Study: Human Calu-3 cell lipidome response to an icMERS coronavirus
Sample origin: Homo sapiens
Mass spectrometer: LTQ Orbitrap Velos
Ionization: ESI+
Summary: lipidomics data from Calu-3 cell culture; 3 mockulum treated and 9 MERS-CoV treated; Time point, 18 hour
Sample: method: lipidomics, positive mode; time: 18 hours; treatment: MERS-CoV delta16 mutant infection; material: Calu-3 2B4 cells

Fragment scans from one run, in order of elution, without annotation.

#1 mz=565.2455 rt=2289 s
215.0956 4
223.0954 1
241.1727 3
243.1674 1
271.2006 9
279.1827 5
281.2343 1
335.2114 15
371.1150 2
377.3300 2
453.3054 6
477.3209 1
483.1884 1
505.5619 2
507.2657 2
508.1782 1
509.2643 100
510.0938 2
529.6317 1
546.6086 3
547.5754 10
548.4792 6

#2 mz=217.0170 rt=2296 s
81.0286 2
95.1293 2
111.0019 8
114.0175 6
115.0365 13
121.0935 3
125.0889 2
129.0776 11
133.1008 6
145.0265 1
154.9428 63
157.0143 100
158.0332 11
159.1549 2
161.0667 11
171.0979 3
173.0676 66
174.0792 2
175.0917 10
176.0000 11
186.0107 3
193.0205 1
199.1566 92
200.1152 8

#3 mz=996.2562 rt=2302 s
340.0340 11
594.3126 1
622.2261 100
623.3798 1
640.2338 29
641.3124 1
642.6928 1
645.9784 1
856.6964 2
909.5835 1
911.7291 2
978.4865 2
979.3385 5

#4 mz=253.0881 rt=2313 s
59.0268 12
71.0581 3
95.0164 2
97.1354 5
109.1150 4
111.0783 4
113.0037 4
135.1686 5
138.0456 7
139.0545 2
150.9134 8
167.1264 3
169.0757 6
173.0860 2
175.1807 7
177.1171 6
179.1240 8
192.9857 55
194.2172 3
195.0455 36
196.2248 19
197.1655 3
207.1469 11
210.9971 59
217.2643 19
225.2794 6
235.1892 100
236.0730 16

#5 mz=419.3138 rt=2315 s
71.0364 11
85.0507 25
113.0222 5
127.0025 81
141.0499 7
148.9318 12
166.9650 2
261.0411 9
273.3273 2
275.0322 100
279.1099 3
289.1220 7
293.1230 41
307.1444 3
363.0694 1
401.3292 3

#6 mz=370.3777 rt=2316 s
95.0852 2
97.1006 1
102.0911 2
104.9923 2
106.0867 2
116.9678 10
118.9830 2
128.9533 3
159.0140 3
161.0303 2
192.8971 2
195.0359 100
200.2367 1
252.9516 1
268.9502 7
282.3153 4
298.0702 1
300.3253 9
310.9969 6
314.3142 2
326.3452 1
329.0073 10
340.3535 2
352.3569 18
353.0458 2

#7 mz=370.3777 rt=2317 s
106.0498 2
123.1534 2
195.0298 11
198.1952 2
202.0367 2
212.2195 2
240.2127 2
253.0364 2
282.2906 5
283.2190 2
284.8935 2
295.0713 4
296.3004 7
300.3131 23
309.3701 3
310.2773 6
311.0120 5
312.2039 3
313.0492 2
322.3459 2
324.3943 4
325.3063 4
327.2049 2
328.9914 30
340.3929 6
352.3154 100
353.3123 21
355.1450 3

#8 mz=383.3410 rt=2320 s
123.0320 7
135.0883 6
175.1772 6
217.1862 7
247.3069 11
257.2411 7
271.2243 6
281.2932 9
295.2456 6
299.2852 6
301.2904 10
309.3380 9
323.3519 27
325.1486 12
327.1511 11
347.2870 7
355.4076 8
365.3287 100
366.3630 13

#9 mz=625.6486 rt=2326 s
109.1079 2
119.0077 1
128.9536 3
159.1156 2
164.9171 1
184.0734 3
186.0786 2
193.8223 1
214.2104 2
214.7783 1
252.2383 1
305.6827 1
312.3255 51
313.3289 100
314.3322 49
341.3051 5
395.0633 2
572.8668 1

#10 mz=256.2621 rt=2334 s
83.0700 7
87.9833 3
95.0997 8
102.0907 13
109.1369 4
111.0525 7
116.0556 9
124.0666 3
138.0745 6
143.1034 4
150.1293 6
164.0004 6
167.0544 4
172.1329 7
186.1217 12
194.1574 3
196.0191 32
196.9444 3
200.1431 7
210.1500 9
212.1586 3
214.1438 16
219.2259 8
221.2282 25
224.1537 4
237.1948 4
238.1823 59
239.1731 100

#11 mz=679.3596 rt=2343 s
149.1261 5
184.0552 18
307.3498 6
311.0995 8
465.5357 9
479.4870 4
503.3879 10
519.5150 5
536.4078 6
549.5152 5
555.4470 4
565.6650 7
581.6038 16
591.6413 6
592.8716 8
593.9111 12
594.8987 5
616.8173 10
619.5582 6
621.6197 9
622.5283 7
623.4525 13
642.5259 6
647.5222 17
652.5021 5
657.2803 6
661.5410 100
662.6229 45

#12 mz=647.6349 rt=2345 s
184.0452 34
185.0529 8
334.3504 55
335.4041 54
336.2936 100
361.2282 10
411.2908 6
418.3769 5
484.3822 5
489.5136 7
492.4519 6
562.2347 8
563.5571 11
569.7034 7
571.5802 8
577.0695 6
581.4421 9
586.7731 10
587.5228 16
589.5516 11
591.3228 36
595.4834 8
601.1946 10
611.5632 7
612.3532 6
629.5328 86
630.4987 34
631.5221 13

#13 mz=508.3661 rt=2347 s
223.0217 1
236.9833 4
314.3125 100
450.5437 2
453.1678 9
459.0985 9
462.5136 1
472.5743 2
489.5447 3
490.4713 14
491.4842 5

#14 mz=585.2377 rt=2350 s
111.1445 1
193.1804 2
211.0994 38
312.3379 1
339.9890 27
356.0194 1
419.3383 1
422.8013 1
426.0837 1
445.4245 6
446.5209 2
472.5166 5
473.5627 3
475.3332 2
500.0516 2
525.4291 1
527.3898 1
529.4316 2
541.1686 2
554.5788 1
566.4569 7
567.6390 40
568.2562 100
579.1866 1

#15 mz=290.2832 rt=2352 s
104.8978 10
121.0360 3
128.8959 9
164.0079 4
169.0912 5
177.0840 2
179.1544 4
185.1996 7
187.0498 2
188.0803 2
194.0924 3
195.2142 4
202.1033 2
204.0909 2
205.0267 7
205.9050 5
209.0930 5
227.0880 15
229.2457 3
230.0855 9
231.1475 6
232.8028 8
247.1123 5
248.0354 8
255.1100 14
272.1942 27
273.0927 100
274.1498 8

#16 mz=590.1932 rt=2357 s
255.1600 4
309.3828 4
334.2070 4
423.3060 6
431.4954 4
436.3567 4
447.2202 10
449.7037 4
473.7820 5
489.6757 9
505.4886 12
512.4673 5
513.4807 4
516.3763 4
527.6326 11
529.7503 17
530.5559 13
531.8627 7
532.6048 8
534.3478 7
546.4556 7
553.5753 8
555.4172 6
558.4165 9
564.9307 6
571.5450 36
572.5802 56
573.4411 100

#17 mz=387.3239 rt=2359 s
173.0293 10
201.1126 100
202.0371 2
219.1267 7
331.1880 5

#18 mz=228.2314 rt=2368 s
100.1225 4
102.0296 9
107.0918 6
111.0351 9
112.1011 4
114.0283 7
116.0011 6
123.0252 3
127.1304 6
128.0874 24
133.9967 3
152.1909 4
154.1731 4
164.0879 9
167.1003 4
168.0092 28
170.1616 32
171.1827 5
175.1412 9
182.2185 4
185.0515 7
186.0650 17
192.1670 13
193.2426 35
194.2395 4
201.0039 9
210.2189 100
211.1953 45

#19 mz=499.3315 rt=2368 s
387.2081 15
443.2701 100
499.3329 15

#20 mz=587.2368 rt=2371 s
211.2227 14
212.1839 5
213.1981 3
335.3431 2
339.9247 5
341.0848 3
341.9864 10
357.3044 2
393.3021 1
397.3647 2
447.5309 8
448.4746 4
471.0753 2
473.4951 1
474.5576 17
475.5477 5
501.7892 2
502.7655 2
527.3992 7
528.3666 2
529.4713 9
530.6292 2
543.3988 3
550.3923 1
551.4563 1
562.1015 2
568.3309 6
570.0352 100

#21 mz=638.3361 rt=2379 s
96.9463 2
128.9539 4
149.1240 2
188.7777 2
239.0237 3
295.1061 3
337.0244 11
338.0270 5
361.3868 3
366.7534 2
393.0848 17
394.0901 12
469.1233 4
470.1212 6
498.2601 2
500.3411 3
525.1779 13
526.1823 46
576.0089 2
581.2387 12
582.2447 100
609.5128 3

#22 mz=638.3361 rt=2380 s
525.3052 2
526.3354 4
553.2098 3
556.7646 2
564.4884 3
578.6907 1
581.2401 21
582.2675 100
583.1744 2
607.5374 1
619.5850 1
620.5475 9
621.4677 9
629.5977 1

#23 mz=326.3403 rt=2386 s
88.0944 5
99.1065 4
123.0131 5
175.0419 6
183.1170 5
185.1125 4
199.8277 10
211.1913 5
224.1785 4
242.2756 8
243.9603 4
250.2645 5
251.1042 54
252.2256 6
266.1312 24
267.1114 16
268.1471 5
270.2273 5
271.1758 4
279.3195 4
282.0019 5
284.2394 13
284.9284 4
290.3157 14
291.2616 7
298.3474 11
308.2758 100
309.2373 20

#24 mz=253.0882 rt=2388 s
59.0613 22
81.1175 1
95.1073 3
97.1294 3
111.0582 7
123.1225 2
128.9993 4
138.1285 9
143.1657 2
147.1345 2
150.8782 2
153.0827 5
155.1526 3
169.0669 5
175.0342 6
177.0568 10
178.1871 4
179.2003 3
183.2069 2
189.2080 2
193.0192 42
195.0052 60
196.2115 26
197.2259 3
211.1157 55
217.1555 13
235.2126 100
236.2478 19

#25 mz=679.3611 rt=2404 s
184.0503 14
337.2783 13
340.9861 8
373.1973 8
395.3846 10
409.3529 8
470.7269 10
475.3277 13
533.4080 21
535.6045 9
547.6149 9
561.4033 15
567.3697 10
583.3540 12
594.1876 23
603.5884 9
605.4581 12
619.5789 35
620.8947 21
621.6068 35
623.3768 59
633.4485 13
634.9865 12
641.0422 11
643.8281 27
660.9592 45
661.6436 100
662.5945 85

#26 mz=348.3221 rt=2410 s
81.0310 7
111.0319 5
123.1189 8
151.8572 6
157.1008 4
162.0451 5
205.0491 11
206.9772 15
221.1582 4
237.0936 6
246.2623 4
247.1231 6
256.9692 7
261.1640 8
262.1589 9
274.2642 6
286.2227 5
288.2911 6
291.1840 6
292.3104 11
300.9359 4
305.1335 16
313.2874 9
320.2220 10
321.2037 6
330.3564 100
331.2239 42
340.2840 14

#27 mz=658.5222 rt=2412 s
137.9912 5
363.3128 3
475.3961 54
501.5413 1
504.4587 2
518.4632 1
546.4122 100
547.2722 1
630.6563 11
641.4665 1
643.6260 2

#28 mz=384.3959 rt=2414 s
90.0891 4
95.8893 4
103.0751 47
128.9537 9
154.1169 4
155.1182 5
163.1336 6
182.1898 8
200.0328 4
216.1980 4
218.1484 4
238.8099 4
266.7317 4
323.3302 100
329.8647 4
354.3701 6
356.3853 7
366.3719 37

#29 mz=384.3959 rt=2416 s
103.0345 18
154.1310 4
155.0565 3
173.1494 3
175.1401 13
255.2816 5
272.2334 9
297.2666 7
298.6847 5
302.3522 7
310.3258 7
314.3631 5
323.3576 64
324.2804 16
325.1909 7
326.3715 5
328.2340 5
336.4126 5
337.2563 19
338.2977 10
339.4181 6
340.2740 5
342.2683 4
349.3987 5
356.4399 7
366.3533 100
367.4097 27
384.3956 31

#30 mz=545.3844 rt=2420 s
239.0527 7
277.1496 8
308.2989 5
367.1478 5
385.2600 5
403.2942 7
425.9516 6
447.2683 5
457.5409 12
460.1617 8
469.4817 7
482.8884 6
485.2281 23
486.1358 6
487.4218 34
488.4301 7
489.2979 11
499.8139 6
500.9200 10
501.6100 14
502.5240 10
509.4073 8
510.3712 13
515.7181 6
526.7975 21
527.4757 100
528.5090 23
535.9240 6

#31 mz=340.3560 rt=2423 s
81.0693 3
83.0972 4
95.0890 4
96.0572 3
97.0218 4
109.0740 4
111.1112 3
135.0290 2
136.0960 2
137.1099 3
138.1089 4
163.0861 2
165.1323 2
166.1230 2
180.1107 2
192.1785 2
210.2287 2
223.2473 2
248.2861 3
250.3131 9
265.3021 4
266.2859 11
267.3310 13
268.2448 44
284.3336 100
285.3102 21
304.7520 2
322.3854 16

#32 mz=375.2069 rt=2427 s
263.0827 17
319.1450 74
375.2076 100

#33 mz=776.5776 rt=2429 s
184.0129 100
451.2903 1
512.5007 1
577.5720 10
591.6077 16
614.6199 4
717.6659 2
719.5717 1
742.6275 1
758.6191 50
759.5446 2

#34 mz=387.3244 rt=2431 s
149.0465 1
173.0457 12
187.0431 1
201.0800 100
202.1494 1
217.1246 3
219.1247 8
243.1263 7
313.0952 1
369.3265 11

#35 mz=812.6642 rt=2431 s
120.9659 3
184.0731 10
198.9735 1
207.9981 9
319.1452 15
326.3413 65
375.2079 100
431.2705 32
487.3319 4
605.5554 2

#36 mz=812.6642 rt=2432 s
208.0228 3
326.3550 48
327.1214 1
375.3096 3
431.3106 16
487.3885 100
605.7084 2
627.5864 8
725.5062 2
794.6218 2

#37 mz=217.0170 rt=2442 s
84.1176 2
95.1282 2
111.0386 9
114.0291 3
114.9924 8
121.0567 13
125.0637 2
129.0900 9
135.0404 4
140.1583 2
144.0330 1
150.0371 2
155.1088 61
157.0736 100
157.9852 14
159.0591 8
161.0995 2
162.9251 3
173.1217 67
174.0884 2
174.9968 12
175.9610 23
180.1964 4
189.1106 19
198.1180 6
199.1154 93
200.2343 1

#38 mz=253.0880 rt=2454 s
59.0073 25
123.0724 5
125.0518 3
127.0777 3
138.0818 7
141.1012 3
143.1331 3
151.1083 9
153.0839 3
155.1319 4
161.1737 3
169.0333 11
175.1006 3
177.0269 7
179.1414 3
181.0439 4
191.2316 3
193.0276 58
193.9949 7
195.0040 77
196.1966 21
197.1243 7
199.2025 3
207.1686 6
210.9636 56
211.8053 3
235.1701 100
236.1273 21

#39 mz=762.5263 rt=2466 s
183.9675 61
185.0768 10
355.1802 3
399.3190 5
435.4672 16
502.5974 4
522.4080 5
546.0171 4
573.5720 4
577.5847 100
592.5103 6
618.5685 4
621.6208 13
622.6696 4
638.4515 8
639.5099 9
677.3329 16
678.2394 3
697.8560 3
700.7053 3
701.6469 4
702.5709 6
703.5300 4
704.5497 5
727.6744 4
744.5814 71
745.4005 11
753.1625 3

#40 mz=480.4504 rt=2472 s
140.0862 3
199.0598 4
282.2272 3
283.2399 3
286.2751 6
304.2054 5
331.2483 3
339.2918 8
351.1857 4
367.3340 3
380.3198 6
394.8892 5
395.9988 5
397.3947 3
420.3318 13
421.1790 5
422.2965 7
423.1363 9
425.2892 3
434.4806 14
435.4504 12
444.4702 11
445.4848 8
447.4714 4
452.5143 5
461.5107 26
462.4644 100
463.3672 46

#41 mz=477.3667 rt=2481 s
109.1379 3
140.0605 2
151.0593 3
179.1377 2
181.1237 2
191.1647 4
193.1266 3
295.2393 3
376.3009 4
379.0594 2
392.0801 3
393.1680 6
403.1889 2
415.2320 2
417.3615 10
419.4139 11
420.4635 5
423.5144 3
431.4271 4
433.5270 4
434.1811 2
435.3245 5
441.3403 7
445.3857 3
447.4922 2
449.4895 4
459.4263 100
460.4227 33

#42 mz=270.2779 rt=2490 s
76.0640 3
85.0731 5
116.0679 5
123.0934 3
126.9224 4
128.0729 5
142.0402 6
143.1166 4
150.0914 3
151.1275 3
167.1324 5
185.0916 6
189.1743 4
196.1903 7
199.1821 3
207.0208 16
209.8491 6
211.2074 6
212.1151 9
225.2207 8
228.2065 16
228.9909 3
234.2807 11
238.2548 4
247.0239 4
252.2215 85
253.2726 100
270.2781 19

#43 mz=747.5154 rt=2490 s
124.9375 5
124.9995 4
132.0682 2
142.9486 4
184.0729 100
185.0762 11
277.8903 2
316.9509 2
326.9798 2
342.7757 2
383.2665 2
410.3002 2
449.0745 3
463.2172 18
464.2233 3
465.2368 7
659.4164 2
669.6165 2
672.4046 2

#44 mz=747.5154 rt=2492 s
184.0002 74
185.0496 10
292.2875 9
311.1943 38
339.3663 40
364.3461 90
365.2483 84
383.3057 35
384.2404 44
419.3565 11
463.3273 37
464.2637 19
465.4847 15
506.4041 9
548.0020 10
575.5173 12
606.6404 82
623.6894 30
649.5290 25
673.1924 14
687.6398 22
688.6284 12
689.6068 23
691.5482 11
704.5566 31
711.6448 11
729.5231 100
730.5114 28

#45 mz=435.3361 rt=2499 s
85.0798 21
86.0931 11
99.1112 14
109.1332 8
123.0344 8
127.0984 29
128.0365 17
141.0727 28
142.0537 23
143.1032 9
150.9664 11
171.1445 12
276.2080 24
277.1314 21
290.3218 14
291.2352 23
294.2435 15
295.2236 14
308.1982 11
309.2288 10
321.0818 9
322.9572 15
375.3900 10
377.4634 32
399.4933 10
407.4692 8
417.3617 100
418.4020 16

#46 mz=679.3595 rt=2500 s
184.0118 23
294.2123 10
361.2511 10
367.3571 11
463.4325 9
467.3237 8
547.5753 19
549.3868 10
563.6379 13
578.6862 11
589.4714 9
591.3020 16
593.6214 13
594.4860 49
605.5035 14
618.5825 20
619.5918 49
621.2776 34
623.5078 39
635.4896 12
637.6366 13
643.5944 26
644.6286 28
660.9533 33
661.6440 71
662.5256 100
663.3759 12
674.9766 11

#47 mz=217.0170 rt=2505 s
83.0874 4
109.1402 7
110.9745 9
129.9662 4
133.0735 5
135.0866 6
147.1799 6
155.0381 62
157.0966 100
158.0182 12
159.0486 6
161.1308 7
173.0915 99
175.0234 13
176.0088 27
185.1166 1
189.1270 6
199.0013 99
200.2516 1

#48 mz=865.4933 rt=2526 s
124.9373 13
142.9479 7
176.9921 7
180.9645 1
198.9740 6
286.9902 1
327.2269 1
339.2893 1
373.2108 5
385.2736 1
425.2644 1
463.2190 32
481.2293 29
509.2029 54
527.2139 35
537.2560 4
561.2551 1
583.2388 4
865.4943 100

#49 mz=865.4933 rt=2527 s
463.2707 41
464.2819 8
481.3214 3
509.2769 100
510.2718 19
527.2773 5
807.6476 2
847.6326 5
848.6602 2

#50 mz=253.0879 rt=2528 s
59.0454 35
97.1304 5
111.1080 5
123.1037 11
138.1614 14
151.1436 9
154.9763 3
169.0529 7
175.1315 6
177.1101 7
178.1941 9
179.1793 6
181.1379 8
191.1822 3
192.0714 3
193.0111 77
195.0439 100
196.1764 30
197.1335 7
199.1158 3
207.2295 24
209.1129 4
210.9990 87
211.8375 3
217.1760 21
225.2270 8
235.1980 97
236.2430 33

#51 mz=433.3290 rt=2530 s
85.0467 56
99.0608 24
127.0430 82
141.0551 94
148.9682 15
166.9762 4
273.7029 2
275.0684 97
287.0972 1
289.1606 100
293.1483 28
307.1867 34
321.0341 2
322.9066 2
414.7436 1
415.4018 6
416.4980 1
